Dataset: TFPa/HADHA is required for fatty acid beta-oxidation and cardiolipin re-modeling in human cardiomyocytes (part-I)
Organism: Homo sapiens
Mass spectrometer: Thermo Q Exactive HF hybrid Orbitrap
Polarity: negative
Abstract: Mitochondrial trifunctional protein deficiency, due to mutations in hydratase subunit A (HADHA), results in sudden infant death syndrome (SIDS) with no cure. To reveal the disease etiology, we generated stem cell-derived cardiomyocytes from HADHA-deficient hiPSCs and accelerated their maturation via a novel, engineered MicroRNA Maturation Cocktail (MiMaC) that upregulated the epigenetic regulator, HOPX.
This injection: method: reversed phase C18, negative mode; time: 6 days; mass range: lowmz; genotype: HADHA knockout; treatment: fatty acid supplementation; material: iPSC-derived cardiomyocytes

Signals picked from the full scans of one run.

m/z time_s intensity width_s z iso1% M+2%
528.3908 91 4.7e5 3 1 31 -
325.2748 91 2.6e5 4 1 13 -
554.3467 91 1.8e5 4 1 19 -
568.3626 91 6.3e5 4 1 32 -
143.9903 91 1.7e5 8 - - -
120.0555 92 4.5e5 5 - - -
327.2330 92 5.1e5 4 1 22 -
121.9429 93 1.4e5 11 - - -
518.2869 94 1.2e5 4 - - -
127.0001 94 7.6e5 9 - - -
186.1129 94 5.4e5 4 1 6 -
339.2329 94 3.3e5 4 1 25 -
144.0193 95 1.3e5 42 - - -
134.8935 96 6.3e5 12 - - -
506.2893 96 2.7e5 3 1 22 -
307.2644 96 2.5e5 4 - - -
136.8906 96 1.8e5 7 - - -
510.3797 96 1.2e5 4 - - -
212.1278 96 3.8e5 7 - - -
116.9713 96 2.6e5 12 - - -
246.9812 96 1.7e5 11 - - -
143.9904 96 1.6e5 4 - - -
222.9364 96 1.2e5 4 - - -
181.0086 97 1.2e5 11 - - -
212.0212 97 4.6e5 5 - - -
117.9275 97 1.6e5 13 - - -
556.3047 97 1.5e5 3 - - -
212.1349 99 2.9e5 3 - - -
136.0505 99 1.4e5 34 - - -
279.2329 99 7.0e5 5 1 23 -
505.2552 99 2.5e5 4 1 13 -
489.2778 99 1.5e5 4 1 21 -
652.3455 99 1.3e5 3 1 44 -
571.3378 100 2.4e5 4 1 40 -
636.3500 100 2.2e5 4 1 35 -
626.3220 100 1.6e5 4 1 19 -
544.3184 100 5.1e5 5 1 34 42
570.3419 100 2.3e5 4 - - -
118.0399 101 5.1e5 6 - - -
494.3252 101 2.6e5 3 1 14 -
650.3659 101 2.5e5 4 1 33 -
120.0555 102 4.6e5 9 - - -
127.0001 102 7.6e5 29 - - -
106.0398 103 6.0e5 36 - - -
118.0399 103 5.3e5 7 - - -
385.2360 103 3.3e5 3 1 30 -
116.0242 103 2.5e5 41 - - -
371.2204 103 2.1e5 3 - - -
136.8906 103 1.8e5 2 - - -
212.0166 104 7.1e5 6 - - -
212.1343 104 4.8e5 4 - - -
424.3437 105 2.3e5 4 1 30 -
484.3647 105 7.5e5 4 1 29 -
470.3487 105 2.3e5 4 - - -
212.9267 105 2.3e5 5 - - -
211.2273 105 2.3e5 3 - - -
566.3675 105 1.3e5 3 - - -
212.1340 106 6.2e5 6 - - -
212.0207 106 6.2e5 12 - - -
116.9713 107 2.8e5 16 - - -
212.0934 107 2.7e5 14 - - -
120.0555 108 4.6e5 16 - - -
122.0348 108 2.7e5 30 - - -
107.0239 108 2.3e5 85 - - -
236.9712 109 1.3e5 13 - - -
361.2362 110 4.3e5 3 1 22 -
109.0395 110 4.0e5 92 - - -
101.9325 110 4.0e5 10 - - -
325.2384 110 2.2e5 4 - - -
117.9275 110 2.0e5 12 - - -
368.2472 110 1.7e5 4 - - -
347.2204 110 1.7e5 4 - - -
118.0399 110 5.3e5 7 - - -
156.0558 110 2.0e5 96 - - -
212.0967 110 1.6e5 15 - - -
245.1908 110 1.5e5 3 - - -
115.9195 111 7.5e5 11 - - -
338.2703 111 5.0e5 4 1 23 -
344.1355 111 1.6e5 6 - - -
139.0060 111 1.4e5 3 - - -
328.9844 111 1.3e5 8 - - -
449.3128 111 1.3e5 4 - - -
134.0349 112 2.6e5 43 - - -
143.9904 112 1.7e5 9 - - -
299.0062 112 1.3e5 8 - - -
208.3666 112 1.3e5 2 - - -
419.3203 113 1.2e5 4 - - -
212.1338 113 5.5e5 6 - - -
307.2644 114 2.7e5 4 1 35 -
423.2756 115 7.6e5 4 1 29 -
413.2467 115 3.7e5 4 1 24 31
143.9903 115 1.7e5 3 - - -
243.9531 115 1.3e5 5 - - -
510.3801 115 1.3e5 3 - - -
132.0192 115 5.6e5 19 - - -
239.0594 116 2.6e5 5 - - -
212.0165 117 6.9e5 3 - - -
212.0590 117 3.6e5 38 - - -
284.2676 118 7.5e5 5 1 12 -
472.3645 118 3.7e5 4 1 30 -
